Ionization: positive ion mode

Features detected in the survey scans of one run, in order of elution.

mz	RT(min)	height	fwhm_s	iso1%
469.099	11.49	2.8e1	5	-
247.048	11.49	1.6e1	4	-
158.961	11.50	4.6e1	7	-
1067.359	11.50	3.4e1	5	-
997.542	11.50	3.2e1	3	-
1026.509	11.51	7.2e1	4	-
563.154	11.51	4.7e1	4	-
524.312	11.51	3.2e1	5	-
1024.493	11.51	2.9e1	3	-
300.966	11.51	2.5e1	5	-
130.967	11.51	1.7e1	3	-
519.703	11.52	1.6e1	5	-
288.617	11.53	5.5e1	4	-
1048.498	11.53	4.1e1	3	-
1063.547	11.53	2.9e1	2	-
278.613	11.53	2.2e1	3	-
546.750	11.53	4.3e1	3	-
502.299	11.53	2.4e1	3	-
104.107	11.53	1.4e1	4	-
184.987	11.54	2.5e1	7	-
111.524	11.56	2.5e1	39	-
423.246	11.58	5.4e1	4	-
635.150	11.58	4.3e1	4	-
143.964	11.58	2.3e1	4	-
596.266	11.58	2.2e1	6	-
580.244	11.58	5.7e1	4	-
596.253	11.58	2.8e1	5	-
638.137	11.58	1.6e1	3	-
128.956	11.59	2.0e1	8	-
572.188	11.59	1.4e1	4	-
515.282	11.60	6.2e1	3	-
543.747	11.60	6.0e1	3	-
471.193	11.60	5.4e1	2	-
311.011	11.60	3.7e1	3	-
553.240	11.60	3.5e1	4	-
269.162	11.60	1.8e1	3	-
568.192	11.61	7.6e1	4	-
569.199	11.61	7.5e1	5	36
243.202	11.61	5.8e1	4	-
542.237	11.61	5.1e1	3	-
431.169	11.61	3.4e1	4	-
271.050	11.61	3.1e1	3	-
286.107	11.61	2.7e1	4	-
801.863	11.61	1.7e1	2	-
287.108	11.61	1.6e1	4	-
112.519	11.61	1.5e1	5	-
101.073	11.63	1.4e1	8	-
143.959	11.64	2.0e1	7	-
581.260	11.67	2.0e1	5	-
655.176	11.68	2.3e1	5	-
139.992	11.69	3.4e1	10	-
130.972	11.69	1.4e1	6	-
650.157	11.69	5.5e1	6	-
651.165	11.69	5.3e1	5	-
653.173	11.70	4.8e1	6	-
110.024	11.70	2.6e1	12	-
115.965	11.73	1.8e1	4	-
111.523	11.75	2.9e1	16	-
524.274	11.77	2.2e1	4	-
337.131	11.77	1.6e1	4	-
141.961	11.78	4.2e1	10	-
158.004	11.79	2.3e1	8	-
128.954	11.79	2.1e1	8	-
143.964	11.80	3.2e1	10	-
454.266	11.80	7.3e1	5	-
545.353	11.80	1.9e1	5	-
139.989	11.82	4.5e1	14	-
158.963	11.83	5.1e1	14	-
113.967	11.83	2.9e1	4	-
158.000	11.84	2.6e1	5	-
471.223	11.88	5.3e1	5	33
223.986	11.88	1.3e1	4	-
456.185	11.89	1.8e1	6	-
507.235	11.90	7.5e1	4	-
415.204	11.90	6.4e1	4	37
130.972	11.90	1.9e1	5	-
455.187	11.91	7.8e1	6	-
261.214	11.91	6.1e1	7	-
529.219	11.91	4.0e1	5	-
939.407	11.91	3.1e1	3	-
865.392	11.91	2.8e1	4	-
262.219	11.91	2.1e1	3	-
434.216	11.92	5.6e1	5	-
865.410	11.92	2.4e1	6	-
145.958	11.92	1.6e1	6	-
158.965	11.93	5.1e1	6	-
469.121	11.94	1.4e1	4	-
113.970	11.95	3.5e1	10	-
111.525	11.95	3.3e1	9	-
486.122	11.95	2.0e1	4	-
100.014	11.97	1.6e1	5	-
572.391	11.97	2.0e1	5	-
128.958	11.99	1.9e1	5	-
186.964	12.00	3.3e1	5	-
241.880	12.00	1.5e1	4	-
100.513	12.01	3.7e1	29	-
141.961	12.01	3.3e1	8	-
143.963	12.01	2.8e1	6	-
182.957	12.01	1.9e1	5	-
110.022	12.02	3.1e1	86	-
677.310	12.02	2.1e1	3	-
533.326	12.02	1.3e1	3	-
484.355	12.02	6.2e1	3	-
184.981	12.02	3.4e1	5	-
467.327	12.03	2.6e1	4	-
277.201	12.03	1.9e1	6	-
672.395	12.03	1.3e1	5	-
440.329	12.04	6.5e1	4	-
130.967	12.05	1.5e1	3	-
379.284	12.06	7.0e1	4	-
141.988	12.06	1.9e1	5	-
158.962	12.07	4.7e1	13	-
410.321	12.07	3.4e1	6	-
143.957	12.08	2.5e1	5	-
113.016	12.08	2.3e1	5	-
113.968	12.10	3.8e1	26	-
337.257	12.10	1.4e1	3	-
436.252	12.13	8.6e1	4	27
476.243	12.13	3.8e1	4	-
184.984	12.13	3.3e1	10	-
158.002	12.13	2.5e1	6	-
140.996	12.13	2.3e1	24	-
100.515	12.14	3.2e1	6	-
262.137	12.15	5.7e1	3	-
619.232	12.17	3.2e1	3	-
597.254	12.18	5.7e1	7	-
478.292	12.18	2.5e1	3	-
275.622	12.18	2.2e1	3	-
600.195	12.18	2.2e1	2	-
524.251	12.19	5.9e1	3	-
991.592	12.19	4.9e1	3	-
276.620	12.19	3.9e1	3	-
591.225	12.19	1.8e1	3	-
298.126	12.19	1.8e1	4	-
513.271	12.19	5.4e1	3	-
498.967	12.19	3.1e1	3	-
143.965	12.19	2.4e1	5	-
314.017	12.19	1.7e1	3	-
514.260	12.19	1.6e1	3	-
481.283	12.20	4.3e1	3	-
553.258	12.20	3.0e1	4	-
296.131	12.20	2.7e1	3	-
355.264	12.20	2.5e1	4	-
339.269	12.20	1.6e1	4	-
112.522	12.22	2.2e1	18	-
158.007	12.24	2.4e1	4	-
295.219	12.24	4.4e1	4	-
415.202	12.24	3.7e1	7	-
621.218	12.24	1.6e1	4	-
100.015	12.24	1.5e1	8	-
130.970	12.24	1.3e1	3	-
277.205	12.25	6.9e1	4	-
433.208	12.26	3.7e1	11	-
113.020	12.26	1.7e1	7	-
141.963	12.28	4.3e1	12	-
143.964	12.28	3.1e1	4	-
141.985	12.29	2.2e1	3	-
154.971	12.30	2.1e1	8	-
182.968	12.30	2.6e1	3	-
139.990	12.33	5.2e1	37	-
340.349	12.33	1.5e1	5	-
101.077	12.34	1.8e1	5	-
113.017	12.35	1.7e1	5	-
154.993	12.37	1.4e1	5	-
529.225	12.38	2.7e1	4	-
130.015	12.38	1.8e1	4	-
158.961	12.39	4.7e1	21	-
140.997	12.39	2.5e1	5	-
337.261	12.39	1.7e1	4	-
489.229	12.41	2.6e1	4	-
223.988	12.41	1.6e1	7	-
471.221	12.41	2.1e1	6	-
101.075	12.42	1.6e1	7	-
115.969	12.43	2.9e1	32	-
241.876	12.43	2.0e1	9	-
113.018	12.45	2.2e1	7	-
184.984	12.46	3.6e1	15	-
112.521	12.48	2.6e1	14	-
158.002	12.48	2.0e1	4	-
186.974	12.49	3.1e1	4	-
115.965	12.50	2.6e1	5	-
539.285	12.50	2.5e1	3	-
263.232	12.50	1.9e1	4	-
128.954	12.50	1.9e1	7	-
137.963	12.50	1.3e1	10	-
141.961	12.51	2.8e1	3	-
544.301	12.53	3.3e1	3	-
335.239	12.57	1.6e1	4	-
279.146	12.58	2.4e1	3	-
205.082	12.58	1.4e1	5	-
241.868	12.58	1.3e1	4	-
149.025	12.59	8.1e1	4	8
184.982	12.59	4.7e1	11	-
524.266	12.59	4.5e1	4	-
340.338	12.60	2.8e1	8	-
113.020	12.62	2.4e1	17	-
182.964	12.66	2.5e1	5	-
243.879	12.66	2.2e1	9	-
637.168	12.68	1.7e1	8	-
603.233	12.68	1.3e1	4	-
